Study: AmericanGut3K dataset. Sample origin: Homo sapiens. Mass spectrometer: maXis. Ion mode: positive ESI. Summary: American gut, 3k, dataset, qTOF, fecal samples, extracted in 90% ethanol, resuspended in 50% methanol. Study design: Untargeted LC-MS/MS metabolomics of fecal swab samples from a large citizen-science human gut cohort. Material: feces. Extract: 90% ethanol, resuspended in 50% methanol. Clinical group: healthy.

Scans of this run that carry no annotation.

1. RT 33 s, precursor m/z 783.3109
85.0281|4.51;97.0262|13.21;127.0388|8.53;127.0718|5.15;143.0683|52.98;145.0535|4.19;147.0556|4.35;173.0815|6.76;185.0811|10.31;203.0928|26.90;204.0968|5.96;221.0994|100.00;222.1022|5.64;245.0016|4.19;306.6707|4.35;343.1233|5.31;352.0263|4.35;367.0882|4.19;383.1576|22.71;384.1639|15.45;459.0914|4.51;471.5541|4.19;492.2274|4.67;504.1176|5.15;546.1761|4.19;552.6713|4.35;590.0704|4.35;664.1315|5.15

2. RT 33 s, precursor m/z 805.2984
143.0673|20.41;164.0289|6.63;176.0641|7.65;182.9644|8.67;185.0086|5.87;203.0866|9.95;272.9497|5.87;293.9938|5.87;328.1404|6.12;384.0107|8.16;402.1295|9.19;405.1454|6.63;406.1393|9.19;423.1491|11.22;437.0663|7.65;476.0991|6.38;517.0291|8.42;559.5507|6.63;578.9136|7.91;603.1527|6.63;604.4668|6.63;607.0063|7.91;621.1349|6.88;622.0289|5.87;651.0184|12.24;697.0673|6.12;713.9631|6.88;805.3049|100.00

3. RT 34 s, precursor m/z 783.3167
87.0450|4.99;97.0278|16.06;101.0606|4.84;113.0528|5.46;117.0527|7.33;127.0358|7.18;127.0739|8.11;128.0497|4.68;143.0311|6.87;143.0684|53.17;144.0734|6.24;145.0472|23.08;155.0677|8.27;186.0675|5.62;203.0898|62.11;204.0986|4.99;221.1004|100.00;271.0729|5.15;337.9078|4.84;383.1574|22.78;384.1578|13.88;441.1908|8.11;444.0919|4.99;459.0119|7.02;525.0376|5.15;599.6223|5.77;622.0248|5.77;729.3098|4.99

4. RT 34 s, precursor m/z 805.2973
97.0280|11.44;152.0525|12.42;153.0461|11.77;179.1139|8.83;182.0825|24.18;209.0726|9.80;216.9673|8.83;231.0800|8.17;235.0111|9.80;242.9943|8.83;263.1126|10.13;298.1077|8.17;311.0979|10.13;324.0875|8.17;328.1426|9.80;363.1384|9.80;388.3286|12.74;405.1402|14.38;411.0385|16.35;411.1167|10.78;423.1447|36.94;458.4796|10.46;529.1741|10.13;551.5563|8.83;622.0129|12.09;650.1229|9.15;722.9667|9.80;805.2933|100.00

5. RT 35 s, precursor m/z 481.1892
109.0621|5.98;136.0716|6.22;145.1072|10.05;153.0352|5.98;159.0738|8.61;177.9182|5.50;179.0026|6.70;183.9853|6.70;196.0923|5.74;218.1332|8.85;243.0209|5.74;251.1103|7.65;253.8520|5.26;258.0700|5.02;275.1169|7.89;275.9925|8.37;294.1082|5.74;302.1002|12.44;303.0489|5.26;340.2189|7.18;390.0168|7.65;391.0651|5.26;438.0915|6.70;459.0896|6.70;465.1702|5.74;479.1793|5.98;479.2600|8.14;481.1904|100.00

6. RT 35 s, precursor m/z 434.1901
116.0699|10.03;127.0861|8.40;137.1071|8.40;140.0711|9.48;142.0271|8.13;169.0959|11.11;170.1010|8.13;201.0612|17.35;215.0887|8.67;218.1001|10.03;234.1226|9.22;240.0732|7.59;245.0944|8.67;249.0725|8.94;252.1157|7.32;254.0219|8.13;275.0184|9.75;304.1191|7.86;342.0455|8.13;352.1312|11.11;374.1880|8.40;378.1136|7.59;392.1851|8.40;407.1810|8.67;413.2100|8.13;432.2475|8.67;432.5119|11.65;434.1867|100.00

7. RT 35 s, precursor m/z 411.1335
85.0269|7.81;120.0628|8.41;162.1204|7.81;175.0184|6.91;181.0913|9.31;189.0393|9.61;190.0540|7.81;194.0057|8.11;201.0066|18.32;202.0685|10.21;203.0749|7.51;214.0708|6.91;219.0236|10.21;220.0539|9.31;243.0412|6.91;247.0471|7.81;248.9960|7.21;259.0500|7.21;264.0750|10.21;292.0825|10.21;301.0844|6.60;313.1478|6.91;321.1201|11.11;363.2431|6.60;375.1555|10.51;391.1055|6.91;402.8555|6.91;411.1325|100.00

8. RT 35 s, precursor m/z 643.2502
145.0516|58.95;168.0637|25.64;247.0800|29.47;302.9978|30.77;330.0716|34.61;330.1059|100.00;341.1587|24.35;361.0096|25.64;362.0955|33.31;370.9321|38.45;388.0042|38.45;389.1342|28.20;395.1190|39.72;403.0674|35.88;405.1404|44.86;423.1559|24.35;458.1464|24.35;477.9821|33.31;504.6932|32.04;510.4265|35.88;513.0835|47.43;520.1599|35.88;541.1644|25.64;560.1959|38.45;584.2102|28.20;617.0923|61.55;632.0768|28.20;640.2380|25.64

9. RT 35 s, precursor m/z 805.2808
159.9573|83.76;167.9366|75.64;262.0052|59.43;271.0470|81.07;274.9687|64.84;287.0560|70.27;363.1237|62.15;370.0849|75.64;393.9802|81.07;405.1261|59.43;407.1303|59.43;411.1194|67.52;412.1469|59.43;418.1440|67.52;424.1441|62.15;425.1127|64.84;475.0738|81.07;498.5098|67.52;504.0663|86.45;514.0272|72.96;585.1960|100.00;596.0917|78.39;600.0163|64.84;625.2314|64.84;643.2828|83.76;661.1288|75.64;688.1190|70.27;740.7422|64.84

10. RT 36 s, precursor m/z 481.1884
129.0518|6.14;151.8578|6.14;154.0468|5.16;163.0296|4.91;167.0149|4.42;190.0819|4.18;199.1638|6.14;200.1048|8.60;227.1001|13.27;234.0822|4.67;237.0978|6.39;261.0488|7.37;262.0955|5.65;262.1245|11.79;294.0733|4.91;311.0453|4.91;329.0876|4.18;332.0561|4.42;336.0890|7.37;354.1208|7.86;361.1434|5.65;391.7842|5.40;429.7462|9.09;453.0716|5.16;462.2062|4.67;479.1021|4.42;479.2148|15.23;481.1890|100.00

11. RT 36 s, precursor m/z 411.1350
126.0523|7.77;133.0583|9.12;136.9693|6.76;170.0820|7.43;177.0462|8.45;193.0405|13.17;195.9906|8.78;211.0481|8.45;211.0642|10.81;220.0529|13.17;223.8432|13.17;225.0759|8.45;229.0347|6.76;229.0624|12.84;241.0251|7.77;247.0091|8.11;249.0708|8.45;253.9336|10.47;321.0970|10.81;330.1026|9.46;339.1132|10.81;343.0697|8.11;344.8360|6.76;359.2413|14.18;392.0938|12.16;401.0556|10.47;409.2210|8.45;411.1320|100.00

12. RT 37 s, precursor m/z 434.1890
127.0687|6.10;145.0696|4.62;146.0304|5.36;159.0518|6.29;160.0611|5.36;169.0899|6.84;176.0118|6.84;178.1678|5.91;185.0891|6.65;194.1267|5.91;195.1173|5.18;201.0661|6.47;217.0133|5.18;237.0876|7.95;240.1657|7.76;246.9873|5.36;264.9718|6.10;265.0431|6.47;266.1013|6.29;273.0898|4.99;316.2958|5.91;323.1597|7.95;327.0179|5.73;397.0425|5.18;406.7351|4.99;416.1631|6.65;416.2166|6.10;434.1894|100.00

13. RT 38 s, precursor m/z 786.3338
87.0417|3.15;97.0271|12.70;127.0367|6.01;131.0398|3.15;143.0685|24.80;145.0496|6.59;166.0853|6.77;169.0067|3.34;185.0777|3.15;203.0892|13.55;221.1001|50.00;223.1033|3.05;289.9372|5.06;383.1538|8.87;393.9701|3.15;395.9623|5.15;477.9934|3.44;479.4990|4.29;540.0000|10.30;541.0096|3.44;558.0800|3.05;609.1525|3.72;621.8734|3.53;622.0235|100.00;623.0373|13.55;659.5729|3.24;696.9710|3.15;786.3265|3.15

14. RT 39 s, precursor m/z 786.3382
97.0270|3.54;120.0781|5.81;143.0687|29.39;145.0486|5.10;166.0845|7.29;185.0808|6.37;203.0905|16.08;221.0967|16.22;222.1074|3.68;248.9157|4.75;351.9573|4.32;383.1507|6.16;384.1598|3.26;393.9815|3.40;413.9716|3.26;426.4718|3.05;441.1909|3.47;477.9863|3.68;540.0058|4.75;558.0239|6.23;621.9360|3.19;622.0284|100.00;623.0245|20.12

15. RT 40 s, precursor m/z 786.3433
97.0262|4.90;120.0766|5.03;143.0681|17.77;144.0678|3.83;145.0458|4.46;166.0837|6.22;185.0797|6.53;203.0905|12.12;221.0986|17.59;229.9522|3.89;331.9519|3.33;374.0092|3.14;383.1531|10.11;393.9759|3.52;411.9978|3.58;477.9972|3.27;540.0028|5.28;558.0175|4.02;622.0280|100.00;623.0345|12.00;624.0321|3.33

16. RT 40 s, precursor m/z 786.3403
85.0276|3.09;120.0817|6.82;127.0369|3.18;143.0698|17.10;145.0489|4.93;166.0857|8.99;203.0912|7.84;221.0996|13.10;383.1537|3.96;477.9888|3.78;540.0148|3.55;622.0281|100.00;623.0312|16.32

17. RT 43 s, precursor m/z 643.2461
125.9900|3.66;144.0749|3.90;166.0868|2.95;220.0569|3.19;313.1288|2.72;330.1030|5.19;331.1136|3.31;360.0839|3.19;389.0479|3.19;399.2667|2.72;404.0553|2.95;405.0630|3.54;405.1388|4.37;415.1630|3.07;423.1645|3.54;424.1438|3.07;425.1240|3.19;443.4594|3.31;451.1549|4.01;481.1972|3.54;527.2435|2.83;560.5861|3.66;562.9116|4.13;581.3941|2.83;625.2285|4.37;635.7112|4.96;641.0042|3.19;643.2449|100.00

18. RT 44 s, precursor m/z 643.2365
120.0780|3.22;166.0578|2.82;190.0476|3.22;205.0638|2.42;233.0805|2.92;243.0776|2.82;279.1404|5.04;287.0621|3.22;301.1235|2.72;315.6564|3.32;321.0947|2.72;330.1026|11.38;343.0325|3.42;348.1187|4.53;371.1165|2.62;403.0737|2.52;423.1417|3.73;464.1822|2.52;468.1738|3.12;481.1909|4.93;521.9380|2.92;550.1279|2.82;583.1500|3.02;589.5883|3.22;592.0673|2.52;640.7393|2.92;640.9965|4.93;643.2388|100.00

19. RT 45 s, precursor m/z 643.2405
120.0869|3.82;203.0295|4.43;231.9987|4.43;300.0762|5.34;305.0819|3.67;321.1035|5.50;328.1411|3.67;330.1093|14.97;331.6678|4.58;336.0861|3.82;350.1174|3.51;362.4370|5.04;377.1172|4.73;379.1230|3.82;390.0537|3.36;417.1250|3.82;421.1284|5.65;430.0771|3.51;463.1716|3.82;466.3342|6.11;493.1066|5.50;522.0848|4.28;583.2212|5.95;584.2253|3.67;613.5237|3.97;623.0235|4.58;630.9222|4.73;643.2432|100.00

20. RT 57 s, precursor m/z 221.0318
81.0317|8.31;87.0769|12.81;90.0543|100.00;91.0511|9.00;103.0739|7.27;113.0616|23.54;115.9949|9.69;123.1176|7.96;124.0775|8.65;139.0719|7.27;142.0900|6.23;163.0338|10.03;166.0769|13.84;174.1292|7.27;174.9807|8.65;176.1036|15.22;178.1173|9.00;181.0149|6.92;184.0943|11.07;187.1348|10.38;196.9190|7.61;202.0300|5.88;202.1043|22.84

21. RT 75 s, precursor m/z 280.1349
94.0657|7.59;114.0529|7.09;116.0678|31.64;123.0788|5.06;125.1286|6.58;131.0685|5.32;135.0790|5.82;136.0746|100.00;150.0855|7.59;153.0025|5.57;167.9939|6.84;211.9889|4.81;212.0707|4.56;214.9243|6.33;216.0490|5.57;217.9890|7.85;220.0903|6.58;234.1254|4.81;235.1488|4.56;260.0413|4.05;260.7383|11.90;262.0719|6.08;262.1057|7.59

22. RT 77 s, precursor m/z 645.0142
83.0223|24.29;167.9296|18.56;182.0060|14.28;187.9990|17.85;278.8975|17.14;288.9802|16.42;291.9981|18.56;303.0963|12.86;323.0079|17.85;397.0537|15.00;397.1167|18.56;413.9086|29.28;415.7881|15.00;415.9026|12.86;423.1527|16.42;426.0329|14.28;449.8716|15.00;460.0455|16.42;503.9416|17.14;509.2252|14.28;540.0134|17.85;589.2345|21.43;598.3436|27.85;642.0275|15.71;643.0435|16.42;643.1882|22.15;643.2347|53.58;645.0169|100.00

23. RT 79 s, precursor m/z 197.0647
112.0866|10.00;113.9412|5.00;134.0914|8.89;135.0796|6.11;140.0465|14.44;142.9991|7.50;162.0503|7.50;178.0837|6.11;179.1062|9.44;188.9917|5.00;197.0668|100.00

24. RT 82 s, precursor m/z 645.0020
145.0445|45.46;173.0701|59.11;211.1117|59.11;297.0749|72.74;305.0782|43.19;313.1010|47.73;326.8174|50.00;364.9958|47.73;365.1082|63.65;385.0775|40.91;394.7173|54.57;398.9479|43.19;424.0137|63.65;429.1926|65.90;450.9652|61.36;452.2184|61.36;455.9808|56.81;463.1835|45.46;540.0031|47.73;555.9165|43.19;561.0300|45.46;574.8835|65.90;597.0355|45.46;600.5620|54.57;622.0378|43.19;639.9694|43.19;641.5189|88.62;643.2314|100.00

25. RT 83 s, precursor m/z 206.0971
84.9563|3.35;117.0547|3.52;118.0612|16.42;130.0608|9.88;132.0801|3.85;133.0858|4.69;145.0641|7.20;145.0813|4.02;145.9266|3.52;146.0586|37.18;147.0603|4.19;149.0427|5.03;154.9767|8.04;159.0891|17.76;170.0648|7.54;178.9939|3.35;188.0679|100.00;189.0695|10.05;206.1008|3.69

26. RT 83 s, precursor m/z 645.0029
197.0653|16.66;204.0585|15.15;224.0507|17.43;248.9758|19.70;261.1215|18.18;280.0547|15.15;303.1040|26.51;330.0363|12.88;345.7684|16.66;351.9577|18.18;360.9140|15.91;380.1805|12.88;386.0582|18.94;401.8912|18.18;432.0397|27.27;463.0875|18.18;463.1866|15.15;483.1242|19.70;483.8313|18.18;500.5770|22.73;521.0328|16.66;545.9922|24.24;564.0192|15.15;604.9407|13.64;609.9995|16.66;623.9780|13.64;643.1669|18.18;643.2370|100.00

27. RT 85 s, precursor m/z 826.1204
188.0684|28.30;205.0909|8.04;250.9380|9.00;287.9443|7.40;337.0365|7.71;371.9806|9.00;375.1167|10.93;408.9771|8.04;413.9832|9.64;414.9775|9.00;415.8073|17.04;423.1764|8.68;430.9284|9.33;464.0304|7.07;468.9628|10.61;525.4254|10.93;530.4689|12.54;539.9998|9.00;552.4543|7.07;556.8000|7.40;586.8292|6.75;598.5786|6.75;608.5657|7.40;622.0269|100.00;623.0156|17.69;624.0742|6.75;627.0770|7.71;644.0157|28.30

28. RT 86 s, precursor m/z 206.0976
118.0614|9.06;130.0617|3.48;132.0777|6.16;142.0616|4.57;143.0710|9.64;144.0788|16.31;146.0585|56.93;147.0615|6.52;159.0889|4.28;188.0697|100.00;189.0742|7.90

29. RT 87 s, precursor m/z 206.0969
115.0536|4.31;118.0623|9.49;132.0779|10.70;143.0701|4.17;144.0793|9.69;146.0589|47.78;147.0608|5.52;155.0580|3.63;159.0868|9.42;170.0569|4.71;188.0691|100.00;189.0724|7.74

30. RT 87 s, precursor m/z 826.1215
117.0553|14.97;131.0659|6.78;146.0582|7.91;159.0900|7.91;188.0635|25.98;205.0983|23.73;207.9485|7.63;212.9103|7.06;268.9159|8.19;288.9606|7.34;290.0081|7.91;325.9851|5.93;385.0022|7.63;400.8726|6.78;423.4355|8.47;455.9861|7.34;467.9658|12.43;476.0535|8.19;494.1668|6.21;551.0057|7.06;578.8355|7.91;622.0283|100.00;622.9221|6.78;623.0309|33.89;623.9783|7.91;674.5931|8.76;720.1306|8.47;732.5375|10.17

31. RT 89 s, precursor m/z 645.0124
85.0653|48.09;173.1269|57.71;191.1022|30.76;265.0049|63.47;279.0377|36.55;287.9386|65.38;389.1356|34.62;397.0361|42.31;423.1461|100.00;434.9843|59.62;451.0520|32.69;488.0995|59.62;508.0852|46.14;518.2748|38.45;532.0953|69.24;536.4456|61.53;542.9897|40.38;569.7842|36.55;573.8455|30.76;597.9616|40.38;604.8912|32.69;628.2404|34.62;643.0089|80.76;643.2159|73.09;645.0125|90.42

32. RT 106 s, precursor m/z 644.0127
151.0894|9.90;241.1089|6.60;251.9528|4.82;265.0484|4.82;319.1175|6.60;324.9720|5.33;375.0777|7.87;405.0458|5.58;412.1282|5.58;415.9827|9.90;430.9825|5.58;462.0287|5.84;466.1019|4.57;479.1777|5.58;498.9862|8.12;522.1167|7.10;526.1377|7.62;526.2703|11.17;538.0212|5.08;550.1710|5.58;562.0175|6.09;583.1962|5.58;591.0858|7.10;602.0251|12.94;624.1500|5.84;624.8894|6.60;641.0005|37.57;644.0151|100.00

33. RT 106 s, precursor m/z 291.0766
121.0666|10.27;123.0665|7.33;133.0149|9.68;142.9978|5.87;166.0564|5.28;198.0484|9.97;203.0015|8.21;207.0596|7.33;219.1415|11.44;220.0160|6.45;221.0556|5.87;231.0859|11.44;232.0849|7.62;235.0286|5.87;245.1518|9.09;247.0803|8.21;249.0337|8.80;250.0593|6.45;251.0783|10.56;260.1120|5.28;272.8862|10.27;275.1000|8.21;289.0894|100.00;289.1592|7.04;289.1850|11.44;291.0778|29.61

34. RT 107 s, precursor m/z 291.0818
86.0937|8.39;117.9242|4.76;123.0270|5.44;124.9578|7.48;143.0675|8.39;143.1133|4.76;153.0720|5.90;161.0783|6.12;163.0264|4.99;165.0511|5.90;173.9925|5.44;182.0777|6.35;195.0569|7.03;205.0181|7.48;205.0665|5.44;214.1025|4.76;227.0972|5.67;231.0871|15.87;232.0824|12.02;256.9341|6.12;265.0901|4.99;267.9765|8.62;274.0962|8.39;276.1082|5.67;289.0849|100.00;289.1598|6.12;289.1866|7.48;291.0787|59.62

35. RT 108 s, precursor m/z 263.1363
261.1277|100.00;263.1352|31.37

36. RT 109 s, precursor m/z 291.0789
85.0628|4.10;108.0457|3.34;115.9635|5.01;137.0034|4.10;177.0414|7.89;184.0706|3.34;188.0340|5.01;191.0183|3.79;191.0456|3.03;195.0548|4.10;200.1203|4.86;201.1146|6.98;221.0707|6.37;221.1124|4.86;231.0853|8.65;232.0872|3.34;242.1133|3.34;247.0807|3.79;265.0922|3.95;274.1614|4.86;288.9174|3.64;289.0866|100.00;289.2057|5.16;291.0784|39.60

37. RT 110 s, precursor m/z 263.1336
261.1286|100.00;263.1346|33.26

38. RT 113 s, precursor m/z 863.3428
124.0716|5.13;139.0596|5.13;143.0712|6.76;147.0611|6.06;194.0513|5.13;218.1353|5.36;221.1069|5.59;244.1356|6.52;269.0757|5.36;315.9463|6.06;350.1068|6.99;415.1086|5.83;463.1638|5.36;583.3382|9.33;610.1588|5.59;618.7080|7.69;626.2432|10.25;634.2635|6.29;643.2410|17.25;686.6130|8.62;694.5071|5.59;715.1821|5.36;723.2101|5.36;735.6408|7.46;749.7808|5.83;803.3404|6.52;860.3431|5.36;863.3412|100.00

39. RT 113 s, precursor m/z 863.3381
97.0263|5.43;143.0714|3.91;175.1107|4.75;199.1021|5.09;204.0853|3.91;219.0130|5.26;240.0709|5.43;268.2149|4.58;314.1100|4.07;325.0394|4.58;359.1061|5.60;363.1057|4.58;366.1211|5.77;405.1093|4.24;418.0636|3.91;440.1595|6.79;506.8048|5.09;568.6175|4.24;601.1005|3.91;610.1043|5.43;668.0797|4.58;677.1953|4.58;677.6163|4.58;713.2529|4.07;738.2086|6.79;803.2940|4.24;845.3309|5.77;863.3417|100.00

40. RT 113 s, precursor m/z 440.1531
85.0251|8.86;144.0839|8.03;167.0852|8.86;199.0235|6.65;202.0816|11.08;203.0878|6.37;220.0382|7.76;239.0978|7.20;240.0699|13.02;243.1238|7.20;247.1377|10.25;249.0737|8.86;259.0521|13.02;260.0520|6.09;281.1100|9.14;297.1071|7.76;303.0600|6.09;319.0623|9.42;330.1072|7.20;337.1679|8.59;347.0296|11.91;350.1112|13.29;359.1226|7.76;375.0959|6.37;395.1909|6.93;410.0255|6.93;423.1280|12.19;440.1554|100.00

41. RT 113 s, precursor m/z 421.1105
133.0940|5.55;140.9786|6.35;147.0729|6.09;160.0492|7.41;165.0252|7.41;167.0703|6.09;168.0489|4.76;174.0491|5.29;195.0611|4.23;200.0834|5.29;303.1286|4.50;321.8498|8.73;331.2056|5.03;352.9506|6.88;355.2171|4.76;356.8922|6.35;361.2296|5.55;370.4001|5.82;387.1050|5.03;403.1501|9.79;407.0959|4.76;416.3082|4.23;419.0869|5.82;419.1877|6.09;419.2160|6.88;421.1142|100.00

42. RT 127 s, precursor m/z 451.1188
136.0713|6.89;140.9802|6.65;147.0858|5.46;165.9480|12.35;170.0631|5.46;172.8991|6.65;203.1057|5.46;215.0501|8.31;227.1313|8.31;235.0460|5.94;244.0115|7.84;245.1460|9.27;248.0571|10.45;256.1401|7.60;258.1268|5.46;275.0292|10.45;283.1166|8.31;284.9597|8.79;352.0849|6.65;360.0989|6.41;384.1953|7.13;386.1112|6.18;386.2218|7.13;397.9675|5.94;411.3715|6.41;448.1828|11.64;449.1983|6.89;451.1221|100.00

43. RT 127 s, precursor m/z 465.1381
117.0698|6.02;133.0813|5.81;209.0427|5.19;221.0840|6.02;222.0770|5.40;233.0874|6.23;239.0878|11.62;240.0944|5.19;243.0939|6.02;252.0943|4.98;283.1112|11.41;283.1738|8.09;295.0935|4.98;302.1070|5.40;303.1551|7.68;305.1591|11.41;325.0808|7.89;328.1855|5.81;331.1722|8.51;333.1477|5.19;344.9837|7.26;372.2084|5.60;443.1393|5.81;445.1901|5.19;446.1484|7.89;462.7303|6.64;463.5434|6.02;465.1393|100.00

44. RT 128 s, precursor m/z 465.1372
79.0518|3.05;134.9852|2.94;195.0411|3.16;205.1381|2.94;207.0011|3.49;215.0911|3.49;221.0668|3.16;237.0757|3.27;262.7741|3.05;283.1734|3.16;284.0515|3.49;287.1460|3.16;288.0526|2.83;299.0585|4.68;327.0636|3.92;329.8289|7.73;349.1657|3.05;360.1948|4.68;371.1780|3.81;378.1749|2.83;380.3064|4.25;394.2320|4.79;418.8308|3.59;419.8785|4.57;462.2620|3.59;463.0290|3.05;463.2269|5.66;465.1382|100.00

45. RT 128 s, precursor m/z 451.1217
81.0328|11.42;142.9377|5.89;151.0296|5.16;160.9521|4.79;166.1042|4.61;170.1238|5.71;177.0482|4.97;179.0508|5.34;193.0632|5.34;227.1201|4.79;249.1894|4.42;256.1583|7.00;259.0901|4.79;290.9846|9.02;295.9082|5.16;300.1566|5.52;307.1452|7.18;321.2215|4.61;325.0930|5.34;331.1700|13.26;333.0847|4.61;333.9712|6.45;383.1162|4.79;392.1632|6.26;401.1211|4.61;410.0818|4.97;449.2201|6.81;451.1203|100.00

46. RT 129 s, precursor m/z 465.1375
122.0584|5.73;125.0968|5.97;136.0744|7.40;150.0156|7.64;174.1203|6.45;189.0691|6.92;193.0484|6.45;199.0465|5.97;206.9920|6.20;213.0943|8.83;217.0839|8.59;222.0684|6.92;229.0967|7.87;274.9664|8.11;280.9468|6.92;287.1494|5.73;292.1903|7.16;295.0763|9.78;327.0897|9.78;332.1094|6.92;359.1579|6.92;410.1388|8.11;420.2012|6.45;446.2336|6.20;462.2307|8.11;462.8208|5.97;463.2138|7.87;465.1363|100.00

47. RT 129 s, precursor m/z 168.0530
84.9573|8.47;100.9910|5.89;105.9744|3.50;121.0867|4.97;125.9841|5.16;126.0450|4.61;126.0805|5.34;139.0497|11.60;143.8736|6.08;145.0141|4.79;146.0383|12.52;147.0278|4.24;164.0318|8.65;168.0538|100.00

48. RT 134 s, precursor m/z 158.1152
85.0643|7.01;97.0645|7.97;99.0771|6.52;100.0833|5.31;106.9893|7.49;115.0504|4.59;116.9756|7.24;124.9995|14.01;134.0446|6.76;135.9436|6.52;143.0703|18.36;144.0735|9.42;145.0167|7.73;146.0650|6.28;152.9722|4.59;158.1164|100.00

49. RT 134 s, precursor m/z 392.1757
83.0459|6.93;116.0678|19.74;132.0833|8.26;138.0549|6.67;149.0933|6.40;176.1075|6.67;183.0848|7.73;187.0552|7.46;192.1080|6.40;201.0573|6.67;209.0720|6.67;225.1010|9.60;226.1075|6.40;240.0504|7.46;247.9289|6.93;253.1424|6.93;260.1512|6.40;275.0817|10.40;277.0819|6.93;302.0460|6.93;303.1715|6.67;312.2164|100.00;313.2166|16.80;315.0670|6.67;346.1047|10.40;363.1389|7.46;364.0312|10.67;390.2243|8.53

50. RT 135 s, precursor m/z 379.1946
114.0628|10.77;116.0670|19.86;119.0069|11.79;140.0688|10.44;151.0104|10.10;153.0591|11.45;157.1141|12.46;167.0419|10.44;178.0785|12.46;179.0652|9.43;179.0880|9.77;183.0960|10.44;198.0441|9.43;200.9958|10.77;215.1348|15.15;228.1346|11.45;234.0960|11.79;236.1458|10.77;256.1360|10.10;279.1028|9.43;319.1031|10.77;323.1326|9.43;361.1438|20.54;361.2424|9.77;375.2884|15.49;377.1612|21.55;377.2054|12.12;379.1931|100.00

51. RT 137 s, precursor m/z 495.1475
103.0373|4.33;113.0581|4.46;128.1018|3.38;156.0702|4.74;197.1164|4.33;220.1128|4.46;221.1270|4.46;227.0582|3.79;239.0860|6.09;254.1348|4.46;265.0723|3.38;265.1090|5.55;312.1393|3.92;315.0119|5.01;336.0952|4.33;375.1906|7.71;376.2003|6.63;379.7425|8.53;388.0843|4.20;403.8397|4.46;415.1821|3.79;474.7591|3.79;492.1486|3.38;492.1903|3.92;493.0961|3.79;493.1868|7.44;493.2689|4.46;495.1510|100.00
